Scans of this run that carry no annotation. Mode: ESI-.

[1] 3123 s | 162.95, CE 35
(118.91,15)
(124.75,19)
(126.15,7)
(126.97,16)
(162.92,100)

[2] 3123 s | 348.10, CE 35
(207.01,100)
(208.10,12)
(290.91,27)
(291.76,2)
(292.91,6)
(304.01,99)
(305.04,20)
(306.05,2)

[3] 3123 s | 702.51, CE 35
(255.19,58)
(267.32,100)
(268.47,7)
(452.09,12)
(460.83,15)
(465.51,6)
(481.11,6)
(524.82,6)
(538.59,8)
(541.00,13)
(564.47,6)
(582.71,6)
(599.34,31)
(600.13,6)
(615.67,6)
(632.64,13)
(642.71,14)
(644.54,9)
(645.66,6)
(655.26,20)
(657.13,8)
(659.20,8)
(667.49,6)
(671.17,9)
(678.51,17)
(680.64,6)
(683.34,9)
(687.06,7)

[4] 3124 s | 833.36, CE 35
(340.81,7)
(548.97,6)
(589.92,25)
(591.56,12)
(599.24,100)
(600.13,59)
(625.48,11)
(668.23,7)
(669.29,5)
(684.30,6)
(685.81,5)
(695.00,10)
(705.01,8)
(713.13,15)
(733.33,8)
(739.15,6)
(754.41,5)
(764.61,13)
(777.89,7)
(785.61,28)
(786.75,20)
(787.50,9)
(788.23,19)
(808.34,9)
(809.46,6)
(814.15,12)
(815.29,18)
(816.11,9)

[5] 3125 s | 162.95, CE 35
(95.15,4)
(117.86,3)
(119.13,14)
(124.92,36)
(125.97,25)
(126.90,52)
(134.00,4)
(162.97,100)

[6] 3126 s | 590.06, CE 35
(206.87,73)
(207.92,7)
(218.92,6)
(304.04,86)
(305.15,16)
(349.12,5)
(385.01,4)
(427.95,6)
(448.81,85)
(449.89,36)
(462.80,13)
(479.03,5)
(497.84,5)
(501.11,5)
(504.81,8)
(513.11,14)
(519.90,21)
(520.88,16)
(522.75,100)
(531.74,76)
(533.14,18)
(541.84,12)
(542.80,18)
(543.59,13)
(544.84,31)
(546.00,6)
(556.94,6)
(570.73,8)

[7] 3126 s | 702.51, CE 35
(255.17,40)
(256.36,4)
(267.19,100)
(268.30,14)
(434.04,5)
(452.22,9)
(460.76,16)
(465.28,4)
(481.22,9)
(526.97,5)
(538.08,6)
(541.18,8)
(565.30,4)
(599.40,36)
(632.63,6)
(634.76,6)
(641.78,5)
(642.71,20)
(643.63,6)
(644.80,9)
(655.05,5)
(656.19,9)
(657.33,15)
(658.45,11)
(670.66,4)
(678.83,11)
(685.01,10)
(686.16,4)

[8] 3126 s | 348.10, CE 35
(207.04,97)
(208.13,13)
(290.88,28)
(292.88,3)
(304.01,100)
(305.05,20)

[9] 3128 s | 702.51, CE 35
(255.15,33)
(255.97,8)
(267.27,100)
(268.41,10)
(271.02,4)
(449.40,4)
(452.11,17)
(460.71,4)
(486.87,3)
(577.11,4)
(599.48,30)
(611.15,5)
(618.90,3)
(632.67,10)
(633.94,4)
(634.76,7)
(638.37,4)
(642.84,10)
(644.00,3)
(654.71,15)
(655.33,5)
(656.28,8)
(657.11,23)
(657.96,5)
(671.38,13)
(678.54,9)
(683.97,4)
(685.12,4)

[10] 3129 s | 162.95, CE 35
(90.84,3)
(94.96,2)
(113.04,2)
(118.89,4)
(119.88,3)
(125.01,32)
(126.05,3)
(126.97,21)
(128.86,4)
(134.97,4)
(162.91,100)

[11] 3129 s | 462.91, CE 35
(162.76,2)
(218.90,4)
(220.98,4)
(267.35,2)
(286.82,2)
(403.72,11)
(404.76,100)
(405.83,17)
(415.92,4)
(417.12,5)
(418.08,3)
(445.00,2)

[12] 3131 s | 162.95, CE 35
(78.80,2)
(93.98,2)
(117.03,1)
(118.95,5)
(124.95,27)
(125.98,3)
(126.94,20)
(132.15,4)
(134.91,4)
(136.10,2)
(145.05,3)
(162.85,100)

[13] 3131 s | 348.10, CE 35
(206.95,100)
(207.96,12)
(290.86,26)
(292.05,3)
(304.01,98)
(305.05,21)

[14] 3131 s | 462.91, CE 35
(160.98,3)
(162.96,2)
(219.00,5)
(220.91,5)
(286.76,3)
(392.26,2)
(394.05,3)
(394.82,6)
(404.05,17)
(404.85,100)
(405.91,23)
(415.96,4)
(417.11,8)
(418.90,4)
(444.98,3)
(447.30,4)

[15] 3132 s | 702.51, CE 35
(255.19,34)
(267.16,100)
(268.17,12)
(452.28,28)
(460.87,18)
(463.89,7)
(522.02,9)
(540.92,14)
(564.89,7)
(581.08,7)
(599.35,40)
(616.76,9)
(632.51,8)
(633.93,16)
(634.89,12)
(641.10,9)
(642.63,20)
(643.53,10)
(654.52,9)
(655.31,26)
(656.30,10)
(657.22,19)
(671.33,8)
(678.57,8)
(679.46,29)
(680.38,14)
(682.17,12)
(685.14,7)

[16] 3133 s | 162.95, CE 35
(61.85,2)
(89.84,3)
(100.32,2)
(119.16,7)
(119.94,6)
(124.94,21)
(126.03,11)
(126.89,16)
(127.87,7)
(163.01,100)

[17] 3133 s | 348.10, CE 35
(206.98,100)
(208.01,12)
(290.84,24)
(291.84,2)
(292.80,3)
(304.00,91)
(304.99,20)

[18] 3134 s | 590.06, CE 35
(207.01,50)
(218.83,13)
(271.00,5)
(304.02,88)
(305.14,5)
(365.27,6)
(370.16,9)
(448.93,100)
(449.79,18)
(498.50,8)
(503.04,5)
(513.16,9)
(520.05,14)
(520.94,10)
(522.67,69)
(523.87,5)
(529.14,5)
(531.19,12)
(531.84,84)
(532.74,26)
(542.06,22)
(543.27,29)
(544.38,17)
(545.40,11)
(546.03,10)
(566.04,11)
(571.89,13)
(572.78,9)

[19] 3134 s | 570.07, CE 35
(206.94,17)
(207.97,2)
(304.05,14)
(305.24,3)
(305.91,2)
(347.84,100)
(348.83,30)
(349.82,11)
(432.92,2)
(434.74,3)
(500.70,9)
(502.79,10)
(510.82,5)
(512.05,3)
(522.77,2)
(523.91,19)
(525.13,3)
(526.13,3)
(526.73,4)
(546.13,2)

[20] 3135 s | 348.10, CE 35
(206.96,100)
(208.00,13)
(290.88,28)
(291.79,3)
(292.89,5)
(304.01,96)
(305.01,21)
(306.05,2)

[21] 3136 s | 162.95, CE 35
(98.88,2)
(119.07,10)
(121.04,1)
(121.90,2)
(124.89,41)
(126.86,21)
(131.89,2)
(134.99,5)
(144.01,2)
(162.91,100)

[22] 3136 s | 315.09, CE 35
(218.97,4)
(258.81,2)
(282.97,100)
(283.95,14)

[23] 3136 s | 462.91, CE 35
(161.01,2)
(218.86,9)
(220.90,4)
(267.34,2)
(372.02,4)
(378.55,2)
(394.90,4)
(402.93,4)
(403.85,9)
(404.92,100)
(405.90,12)
(415.93,5)
(416.97,15)
(418.09,3)
(418.94,2)

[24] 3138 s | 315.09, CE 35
(218.94,4)
(258.80,3)
(282.95,100)
(283.98,15)

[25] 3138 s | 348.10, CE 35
(207.02,99)
(208.09,13)
(290.82,29)
(292.89,3)
(304.00,100)
(305.00,19)

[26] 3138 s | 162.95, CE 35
(78.83,2)
(94.88,1)
(103.11,1)
(117.81,1)
(119.05,11)
(121.01,3)
(121.97,3)
(124.94,19)
(125.95,2)
(126.89,21)
(134.97,17)
(147.60,2)
(162.86,100)

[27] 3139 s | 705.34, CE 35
(255.16,10)
(256.18,10)
(267.23,22)
(268.19,16)
(271.00,4)
(457.31,35)
(460.93,11)
(462.96,6)
(499.23,41)
(543.41,4)
(547.16,4)
(599.37,18)
(601.06,25)
(607.01,4)
(658.18,21)
(659.10,14)
(659.86,7)
(660.53,27)
(661.16,100)
(662.30,8)
(669.84,4)
(671.22,9)
(672.71,13)
(673.34,7)
(680.28,27)
(681.40,19)
(684.14,6)
(687.11,5)

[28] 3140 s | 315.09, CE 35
(219.00,4)
(258.86,3)
(282.99,100)
(284.06,15)

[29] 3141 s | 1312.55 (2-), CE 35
(584.39,4)
(680.04,3)
(746.27,5)
(856.31,19)
(857.40,11)
(878.23,14)
(908.32,6)
(909.31,5)
(952.07,3)
(964.34,9)
(965.35,6)
(1004.95,3)
(1040.09,9)
(1041.16,5)
(1060.34,6)
(1061.36,4)
(1150.29,79)
(1151.45,31)
(1166.29,14)
(1167.40,5)
(1180.25,100)
(1181.38,55)
(1189.54,3)
(1192.31,57)
(1193.32,45)
(1231.42,3)
(1292.11,3)
(1293.50,3)

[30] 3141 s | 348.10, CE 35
(206.99,100)
(208.10,12)
(290.85,26)
(291.88,3)
(303.96,99)
(304.98,20)

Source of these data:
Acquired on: Thermo Scientific LTQ FT
Accession: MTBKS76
